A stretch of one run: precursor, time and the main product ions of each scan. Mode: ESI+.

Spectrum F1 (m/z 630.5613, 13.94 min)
- 281.2466 | 1000
- 282.2475 | 221
- 309.2770 | 932
- 310.2828 | 185

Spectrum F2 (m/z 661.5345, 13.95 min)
- 309.2765 | 48
- 311.2941 | 147
- 661.5366 | 1000

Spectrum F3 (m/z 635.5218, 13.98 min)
- 283.2601 | 22
- 311.2964 | 53
- 633.5414 | 469
- 635.5221 | 1000

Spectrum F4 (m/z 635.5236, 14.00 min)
- 283.2625 | 34
- 311.2935 | 30
- 633.5421 | 506
- 635.5236 | 1000

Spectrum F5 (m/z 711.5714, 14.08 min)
- 284.2650 | 42
- 311.2971 | 79
- 709.5925 | 198
- 711.5726 | 1000

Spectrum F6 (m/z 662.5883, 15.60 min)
- 255.2292 | 59
- 283.2620 | 81
- 309.2772 | 108
- 311.2939 | 1000
- 312.2974 | 48

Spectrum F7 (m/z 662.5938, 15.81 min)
- 269.2451 | 59
- 283.2625 | 144
- 309.2794 | 113
- 311.2944 | 1000

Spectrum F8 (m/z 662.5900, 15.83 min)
- 255.2305 | 43
- 269.2434 | 49
- 283.2616 | 140
- 309.2787 | 170
- 311.2941 | 1000

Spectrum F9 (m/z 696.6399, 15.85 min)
- 309.2778 | 379
- 310.2830 | 136
- 311.2931 | 1000
- 312.2967 | 219
- 339.3240 | 80
- 340.3245 | 50
- 693.5581 | 278
- 694.5616 | 338
- 694.6573 | 70
- 696.6441 | 186

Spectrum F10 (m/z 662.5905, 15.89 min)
- 283.2610 | 71
- 309.2760 | 112
- 311.2935 | 1000
- 312.2967 | 55

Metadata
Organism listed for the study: Homo sapiens
Acquired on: maXis
Sample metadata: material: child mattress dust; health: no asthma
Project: Mattress Dust
